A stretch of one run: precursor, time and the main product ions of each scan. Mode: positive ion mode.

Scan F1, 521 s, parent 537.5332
256.245(22) 281.281(152) 282.265(1000) 283.268(206) 284.274(21) 299.293(165) 300.296(45)

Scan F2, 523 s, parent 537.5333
158.940(34) 256.248(36) 281.281(127) 282.265(1000) 283.267(178) 299.293(169) 300.296(39) 311.284(37) 537.531(21)

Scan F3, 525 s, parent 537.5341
90.940(44) 158.939(30) 256.248(55) 281.280(157) 282.265(1000) 283.266(180) 284.279(34) 299.291(176) 300.298(32) 310.305(27) 311.284(37)

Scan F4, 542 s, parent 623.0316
247.916(38) 269.920(63) 289.928(50) 291.926(39) 331.942(124) 333.940(40) 349.954(44) 351.949(82) 353.944(52) 371.962(48) 373.956(38) 391.969(69) 393.963(265) 395.959(44) 413.969(178) 415.968(141) 455.983(253) 457.978(69) 475.991(263) 477.984(378) 478.991(35) 540.004(1000) 541.005(103) 558.016(318) 623.033(774)

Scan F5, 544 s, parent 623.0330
125.962(49) 287.936(44) 289.928(95) 290.914(40) 291.924(47) 329.948(49) 331.941(150) 351.949(105) 352.935(41) 353.944(53) 373.954(64) 391.970(48) 393.963(245) 395.955(46) 413.970(164) 415.967(134) 455.983(224) 457.979(76) 475.990(254) 477.984(376) 540.004(1000) 541.004(109) 558.015(369) 559.024(43) 623.033(846)

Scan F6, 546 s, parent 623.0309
248.963(44) 269.922(51) 274.916(47) 289.930(73) 291.928(51) 309.942(47) 329.945(43) 331.940(147) 333.940(51) 349.954(44) 351.948(77) 353.948(59) 371.960(36) 373.955(48) 393.961(198) 395.959(53) 413.970(140) 415.967(127) 455.984(207) 457.978(73) 475.992(197) 477.986(421) 478.988(37) 540.006(1000) 541.007(108) 558.014(330) 559.021(41) 623.032(959)

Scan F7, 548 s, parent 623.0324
125.961(36) 204.953(36) 245.921(37) 269.921(48) 274.917(47) 287.934(53) 289.928(65) 290.911(37) 291.928(34) 331.942(104) 351.949(92) 353.946(49) 373.957(40) 391.964(36) 393.964(191) 395.958(54) 411.975(35) 413.969(143) 415.962(111) 455.981(173) 457.977(51) 475.989(195) 477.987(314) 540.004(1000) 541.006(97) 558.016(297) 559.015(35) 623.032(761)

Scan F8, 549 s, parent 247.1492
83.025(39) 107.027(109) 124.057(1000) 125.060(62) 148.060(248) 149.063(29) 165.089(97) 189.092(22)

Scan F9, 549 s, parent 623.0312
269.921(41) 287.933(57) 289.926(68) 290.913(44) 331.943(105) 333.937(47) 351.950(80) 353.944(40) 373.954(45) 393.963(250) 395.961(39) 413.972(108) 415.967(156) 455.982(201) 457.979(48) 475.990(233) 477.985(363) 540.004(1000) 541.008(94) 558.016(314) 623.032(866)

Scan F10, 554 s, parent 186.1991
74.059(146) 115.026(60) 162.965(53) 186.199(1000)

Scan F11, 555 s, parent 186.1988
74.059(112) 142.131(151) 156.150(58) 158.070(46) 162.966(58) 186.198(1000)

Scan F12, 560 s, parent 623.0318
204.953(38) 269.922(49) 287.933(46) 289.930(86) 290.914(36) 291.924(37) 311.935(36) 329.946(41) 331.942(132) 333.939(48) 349.954(44) 351.949(105) 353.945(52) 371.960(37) 373.956(44) 393.963(254) 395.959(41) 413.969(171) 415.966(131) 455.983(213) 457.978(57) 475.989(233) 477.985(413) 478.983(36) 540.004(1000) 541.006(88) 558.013(334) 623.030(808)

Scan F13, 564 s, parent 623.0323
125.962(48) 269.922(47) 287.934(54) 289.929(68) 290.914(41) 291.926(40) 311.935(40) 329.946(47) 331.942(134) 333.937(34) 351.951(97) 353.946(48) 373.956(46) 393.962(252) 395.960(42) 413.970(145) 415.966(150) 455.982(211) 457.980(73) 475.990(242) 477.985(399) 540.004(1000) 541.003(94) 558.015(351) 559.019(39) 623.032(798)

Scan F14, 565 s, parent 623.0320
125.962(47) 269.921(54) 287.933(61) 289.930(77) 290.914(55) 292.909(41) 311.936(41) 329.946(50) 331.942(140) 333.940(46) 349.954(38) 351.950(111) 352.935(45) 353.945(54) 371.958(38) 373.955(51) 393.963(253) 395.957(52) 413.969(160) 415.965(150) 455.983(211) 457.979(65) 475.988(234) 477.985(401) 540.003(1000) 541.007(106) 558.015(304) 623.032(807)

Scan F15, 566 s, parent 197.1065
70.024(111) 70.920(119) 72.899(180) 74.898(51) 90.912(131) 98.025(122) 106.911(50) 111.953(120) 114.916(66) 116.941(203) 118.934(71) 124.081(119) 132.930(1000) 134.930(78) 141.109(68) 142.927(209) 148.937(71) 149.919(132) 150.942(722) 151.913(134) 153.040(91) 154.048(203) 155.948(84) 157.950(60) 166.962(100) 168.957(147) 169.110(109) 173.958(64)

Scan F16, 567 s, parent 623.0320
125.961(42) 269.921(53) 287.934(45) 289.929(64) 290.913(53) 291.925(57) 311.934(38) 329.947(56) 331.943(129) 333.937(50) 349.953(45) 351.950(104) 352.933(38) 353.946(46) 373.956(52) 391.967(38) 393.963(240) 395.958(52) 413.969(154) 415.966(154) 455.981(239) 457.979(74) 475.991(230) 477.984(393) 540.004(1000) 541.006(93) 558.014(345) 623.031(800)

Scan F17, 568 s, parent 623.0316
125.962(38) 269.921(49) 287.933(49) 289.929(74) 290.915(45) 291.926(39) 311.935(34) 329.947(42) 331.942(127) 333.940(43) 349.955(43) 351.950(87) 352.937(35) 353.946(48) 373.955(48) 393.962(236) 395.958(48) 413.969(160) 415.966(167) 455.983(196) 457.979(56) 475.989(219) 477.984(443) 478.982(39) 540.004(1000) 541.007(95) 558.014(335) 623.032(769)

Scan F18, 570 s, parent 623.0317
125.961(45) 269.922(58) 287.932(48) 289.929(79) 290.913(48) 291.925(44) 311.934(43) 329.945(39) 331.943(135) 349.955(43) 351.949(108) 353.945(63) 373.958(46) 393.962(225) 395.958(40) 413.970(157) 415.966(156) 455.982(249) 457.979(81) 475.990(234) 477.985(415) 540.003(1000) 541.006(106) 558.015(312) 623.031(927)

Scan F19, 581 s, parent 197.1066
70.025(306) 70.919(224) 72.899(462) 90.913(99) 98.025(357) 98.940(207) 100.042(118) 111.951(156) 111.997(71) 114.917(150) 124.082(299) 124.989(136) 126.048(66) 130.935(78) 132.929(992) 134.930(67) 141.112(165) 142.928(218) 150.942(1000) 153.039(105) 154.048(900) 155.005(62) 155.053(74) 155.949(169) 168.958(127) 169.107(336) 173.961(77) 197.107(333)

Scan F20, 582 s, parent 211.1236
70.026(585) 72.005(100) 86.059(373) 92.985(220) 97.032(87) 98.026(798) 111.996(192) 112.958(124) 114.059(206) 121.004(87) 122.993(269) 127.057(101) 130.973(155) 133.003(87) 134.996(82) 138.100(854) 146.948(91) 148.986(200) 149.917(132) 150.906(81) 153.040(194) 154.047(997) 155.127(182) 164.958(124) 183.126(414) 194.095(98) 197.109(106) 211.124(1000)

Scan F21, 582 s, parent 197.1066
70.026(296) 70.919(169) 72.041(165) 72.898(271) 90.912(95) 92.985(76) 98.026(432) 98.943(131) 100.042(53) 111.952(114) 114.918(126) 116.947(77) 124.081(264) 124.990(59) 132.929(1000) 141.111(128) 142.926(310) 150.942(847) 153.038(153) 154.047(857) 155.050(54) 155.947(119) 166.960(54) 168.954(110) 169.109(169) 173.960(111) 195.091(62) 197.106(351)

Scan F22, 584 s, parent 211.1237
70.026(636) 72.006(86) 72.898(80) 98.026(562) 110.027(87) 111.996(83) 112.960(85) 114.059(327) 116.933(113) 122.992(127) 125.040(83) 127.056(132) 130.973(177) 132.979(81) 134.993(146) 137.043(83) 138.099(624) 149.919(73) 153.039(124) 154.048(1000) 155.128(165) 164.961(125) 166.098(79) 166.999(75) 183.126(290) 194.095(135) 197.106(195) 211.122(685)

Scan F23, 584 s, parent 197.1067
70.027(513) 70.918(153) 72.042(144) 72.899(289) 92.985(71) 98.026(358) 98.940(138) 100.043(71) 111.952(97) 114.917(129) 116.940(77) 124.082(520) 124.989(119) 129.965(86) 132.929(1000) 134.969(54) 141.111(114) 142.925(267) 148.944(106) 150.942(781) 153.039(115) 154.047(930) 155.947(123) 168.954(110) 169.074(59) 169.108(261) 173.960(59) 197.107(331)

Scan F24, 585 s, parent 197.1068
70.026(369) 70.919(74) 72.042(118) 72.899(273) 90.914(104) 98.026(442) 98.941(93) 100.042(96) 111.952(141) 111.995(98) 116.955(71) 124.081(308) 124.988(182) 129.968(68) 132.929(898) 136.990(120) 137.043(81) 141.110(146) 142.925(276) 150.942(1000) 153.038(196) 154.047(969) 155.052(91) 155.948(184) 168.955(118) 169.108(405) 173.959(154) 197.107(261)

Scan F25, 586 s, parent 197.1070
70.026(449) 70.919(160) 72.042(188) 72.898(430) 90.914(95) 92.985(124) 98.026(499) 98.941(183) 100.043(114) 114.916(112) 116.941(61) 124.082(473) 124.990(60) 125.084(56) 132.930(920) 136.990(72) 137.042(58) 141.110(105) 142.927(243) 150.942(749) 153.039(137) 154.048(1000) 155.949(171) 168.953(121) 169.110(166) 173.959(74) 180.079(67) 197.107(375)

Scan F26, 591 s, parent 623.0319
125.961(42) 269.922(57) 287.933(44) 289.929(75) 290.914(54) 291.924(44) 309.939(38) 311.936(39) 329.947(46) 331.942(154) 333.938(53) 351.949(96) 353.945(45) 373.956(49) 393.962(262) 395.960(40) 413.970(164) 415.965(148) 455.982(227) 457.979(60) 475.989(256) 477.984(429) 540.003(1000) 541.006(101) 558.015(345) 623.032(898)

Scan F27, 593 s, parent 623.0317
125.962(42) 269.922(54) 287.934(47) 289.929(82) 290.914(47) 291.924(49) 329.948(41) 331.942(136) 333.939(46) 349.954(37) 351.949(92) 353.945(47) 373.955(48) 393.962(256) 395.959(47) 411.973(35) 413.970(154) 415.965(149) 455.981(213) 457.979(61) 475.988(268) 477.984(412) 540.003(1000) 541.007(96) 558.015(327) 559.019(35) 623.031(778)

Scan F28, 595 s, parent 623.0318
269.922(49) 287.933(43) 289.929(84) 290.913(43) 291.925(38) 329.946(43) 331.943(136) 333.938(45) 351.949(100) 352.935(36) 353.946(43) 373.955(43) 391.966(37) 393.962(265) 395.958(49) 413.969(149) 415.965(147) 455.982(205) 457.978(63) 475.989(233) 477.984(382) 478.981(37) 540.003(1000) 541.007(94) 558.015(331) 623.031(841)

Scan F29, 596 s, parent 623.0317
125.962(36) 269.922(53) 274.918(34) 287.934(49) 289.929(80) 290.913(44) 291.924(40) 311.934(37) 329.947(46) 331.942(139) 333.938(45) 351.950(85) 353.946(55) 373.955(46) 393.962(253) 395.959(49) 413.970(152) 415.966(143) 455.983(218) 457.978(69) 475.989(236) 477.984(370) 540.003(1000) 541.006(84) 558.015(353) 623.031(793)

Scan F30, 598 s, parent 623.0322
125.961(42) 269.921(50) 287.934(40) 289.929(79) 290.914(50) 291.925(50) 311.935(43) 329.946(45) 331.943(145) 333.938(49) 349.956(39) 351.951(96) 353.946(45) 373.956(49) 391.967(38) 393.962(253) 395.958(41) 413.970(155) 415.966(147) 455.983(212) 457.979(70) 475.989(244) 477.985(397) 478.981(37) 540.004(1000) 541.007(99) 558.015(335) 623.031(871)

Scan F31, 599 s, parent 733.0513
115.006(51) 130.972(308) 148.985(312) 149.990(27) 166.997(133) 376.682(21) 377.007(568) 378.006(36) 386.012(171) 397.019(33) 602.021(146) 622.030(1000) 623.029(161) 641.000(44) 644.012(973) 645.014(115) 646.019(23) 677.989(31) 697.994(35)

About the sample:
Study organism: Skin microbe isolates
Acquired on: impact HD
Run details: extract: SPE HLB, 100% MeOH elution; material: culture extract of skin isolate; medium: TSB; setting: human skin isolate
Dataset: Human Skin Microbiome Isolates
Tags: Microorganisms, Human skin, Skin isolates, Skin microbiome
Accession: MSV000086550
